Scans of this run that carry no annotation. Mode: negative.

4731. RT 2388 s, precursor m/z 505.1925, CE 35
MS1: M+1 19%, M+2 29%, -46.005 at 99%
strong (>30%): 174.933 325.242 445.207 487.266
medium (5-30%): 157.021 172.998 235.130 329.183 337.183 342.978 461.229 469.193 481.582 486.286

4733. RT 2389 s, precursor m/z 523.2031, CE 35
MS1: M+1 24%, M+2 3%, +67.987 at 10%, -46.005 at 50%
strong (>30%): 477.122
medium (5-30%): 259.189 391.323 399.161 403.308 463.253 481.248 505.258
weak (<5%): 199.143 361.308

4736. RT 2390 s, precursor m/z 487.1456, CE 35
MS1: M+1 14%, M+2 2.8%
strong (>30%): 383.172 469.150
medium (5-30%): 174.946 269.067 381.223 401.087 427.143 441.285 445.127
weak (<5%): 369.270

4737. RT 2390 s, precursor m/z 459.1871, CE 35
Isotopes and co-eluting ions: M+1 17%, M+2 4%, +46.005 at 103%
strong (>30%): 327.165
weak (<5%): 165.083

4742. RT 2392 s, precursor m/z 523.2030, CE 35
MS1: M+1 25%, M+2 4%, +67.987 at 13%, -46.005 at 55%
strong (>30%): 477.291 505.385
medium (5-30%): 259.183 391.281 399.210 403.260 463.289 481.290
weak (<5%): 421.225 445.368

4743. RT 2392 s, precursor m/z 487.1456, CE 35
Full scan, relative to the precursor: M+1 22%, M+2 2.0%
strong (>30%): 383.248 427.218 469.164
medium (5-30%): 175.041 269.182 381.190 401.264 425.261 445.121

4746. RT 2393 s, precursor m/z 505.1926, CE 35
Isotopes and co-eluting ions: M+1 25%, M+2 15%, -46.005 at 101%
strong (>30%): 445.267 459.086 487.267
medium (5-30%): 175.059 193.079 234.978 325.240 329.114 337.113 342.183 343.073 387.307 461.347 486.239

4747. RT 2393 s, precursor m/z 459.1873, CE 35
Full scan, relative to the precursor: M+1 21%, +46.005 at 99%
strong (>30%): 327.212
medium (5-30%): 165.039

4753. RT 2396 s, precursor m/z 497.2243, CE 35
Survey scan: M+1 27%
strong (>30%): 321.198 436.784 437.402 461.294 479.379
medium (5-30%): 175.022 365.171 407.246 417.324 435.272 451.239 453.227 459.243 478.479

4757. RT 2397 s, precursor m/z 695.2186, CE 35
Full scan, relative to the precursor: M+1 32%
strong (>30%): 309.181 327.196 339.126
medium (5-30%): 297.010 312.171 324.134 337.157 651.075
weak (<5%): 279.216 357.291

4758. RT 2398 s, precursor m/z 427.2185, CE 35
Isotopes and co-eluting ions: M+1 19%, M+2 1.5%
strong (>30%): 149.044 237.188 339.300 381.188 383.233
medium (5-30%): 193.125 263.256 280.988 295.185 325.327 365.185 367.358 368.432 369.247

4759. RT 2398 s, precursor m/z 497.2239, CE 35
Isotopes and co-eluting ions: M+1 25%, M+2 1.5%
strong (>30%): 321.216 435.138 437.227 451.261 459.189 461.281 478.532 479.263
medium (5-30%): 174.938 365.287 379.347 417.404 436.221 453.309

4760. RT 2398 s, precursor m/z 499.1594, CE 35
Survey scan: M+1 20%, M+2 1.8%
strong (>30%): 323.172 439.287 457.257 481.171
medium (5-30%): 174.920 215.065 337.139 393.181 419.161 437.121 438.671 453.180 463.172 480.218

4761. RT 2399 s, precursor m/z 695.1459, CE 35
strong (>30%): 309.162 327.124 339.154
medium (5-30%): 297.213 312.134 324.136 651.273
weak (<5%): 279.159 677.195

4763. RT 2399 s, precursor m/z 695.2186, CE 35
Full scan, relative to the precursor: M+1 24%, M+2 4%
strong (>30%): 309.322 327.154 339.211
medium (5-30%): 297.122 312.165 324.112 650.622 651.255

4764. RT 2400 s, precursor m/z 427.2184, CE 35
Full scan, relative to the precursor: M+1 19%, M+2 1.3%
strong (>30%): 381.258 383.307
medium (5-30%): 149.023 193.124 237.115 321.171 325.309 339.136 365.378
weak (<5%): 247.228 323.016

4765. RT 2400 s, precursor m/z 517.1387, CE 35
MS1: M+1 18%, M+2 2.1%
strong (>30%): 188.987 211.113 249.110 282.984 417.166 473.207 499.211
medium (5-30%): 167.100 193.183 205.178 223.030 267.025 355.262 471.152

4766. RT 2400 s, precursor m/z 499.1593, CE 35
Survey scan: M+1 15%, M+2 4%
strong (>30%): 323.238 439.213 457.321 481.277
medium (5-30%): 157.037 163.105 173.002 174.993 214.897 381.179 419.088 437.208 453.281 463.299

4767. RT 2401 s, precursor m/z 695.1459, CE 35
strong (>30%): 309.153 324.161 327.171 339.179
medium (5-30%): 297.201 312.199 651.097
weak (<5%): 677.006

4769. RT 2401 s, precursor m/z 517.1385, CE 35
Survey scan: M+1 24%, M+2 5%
strong (>30%): 189.124 211.101 249.071 283.095
medium (5-30%): 167.132 171.066 193.041 205.071 223.127 267.104 355.194 417.291 473.167 499.143

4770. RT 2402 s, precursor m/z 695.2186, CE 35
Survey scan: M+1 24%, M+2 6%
strong (>30%): 309.153 327.202 339.117
medium (5-30%): 297.132 310.183 312.163 324.181 328.182 340.153
weak (<5%): 325.195 357.236

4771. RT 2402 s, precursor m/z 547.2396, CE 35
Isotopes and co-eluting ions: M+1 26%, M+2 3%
strong (>30%): 429.174 487.205 503.190 529.310
medium (5-30%): 193.029 415.269 447.072 459.214 499.236 501.305 505.318 511.367 515.129 517.197

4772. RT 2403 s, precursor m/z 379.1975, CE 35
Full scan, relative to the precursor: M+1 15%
strong (>30%): 217.131 361.309
medium (5-30%): 199.249
weak (<5%): 343.192

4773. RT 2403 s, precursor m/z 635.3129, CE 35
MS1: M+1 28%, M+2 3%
strong (>30%): 459.245 589.205
medium (5-30%): 353.199 455.284 472.660 473.265 515.228 545.233 575.305 587.115 591.269 617.157
weak (<5%): 485.284 574.577

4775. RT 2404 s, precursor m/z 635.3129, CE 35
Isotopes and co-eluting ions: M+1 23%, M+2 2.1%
strong (>30%): 473.155 589.276
medium (5-30%): 455.163 459.359 515.294 557.483 575.148 587.175 588.664 591.249 617.149
weak (<5%): 403.135 513.215 547.158

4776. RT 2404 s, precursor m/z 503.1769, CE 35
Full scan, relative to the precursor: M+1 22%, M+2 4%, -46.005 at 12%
strong (>30%): 485.199
medium (5-30%): 160.969 174.962 310.960 327.230 399.187 417.191 443.139 457.112 459.171 467.287
weak (<5%): 299.174

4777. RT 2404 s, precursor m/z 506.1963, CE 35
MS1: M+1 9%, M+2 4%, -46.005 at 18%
strong (>30%): 175.075 388.332 445.247 446.302 487.148 488.302
medium (5-30%): 156.984 173.086 174.048 175.984 214.962 235.045 460.255 470.278

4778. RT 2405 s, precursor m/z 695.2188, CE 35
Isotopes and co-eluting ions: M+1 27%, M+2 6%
strong (>30%): 309.180 327.145 339.126
medium (5-30%): 297.235 310.168 312.219 324.193 325.296 328.228 340.198
weak (<5%): 294.190

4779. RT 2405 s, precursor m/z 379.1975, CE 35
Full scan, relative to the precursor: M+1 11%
strong (>30%): 217.203 361.308
medium (5-30%): 199.066

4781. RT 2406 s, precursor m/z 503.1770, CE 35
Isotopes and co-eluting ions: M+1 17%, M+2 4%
strong (>30%): 399.144 459.253 485.277
medium (5-30%): 157.049 161.006 175.006 327.201 385.269 417.238 443.215
weak (<5%): 337.040

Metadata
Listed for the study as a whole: Petroselinum crispum, blank sample
Instrument: LTQ-FT (Thermo Fisher Scientific)
Run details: cultivar: Paramount; tissue: shoot; organism: Petroselinum crispum; treatment: greenhouse grown, 15N labeled
Project: LC-MS analysis of parsley
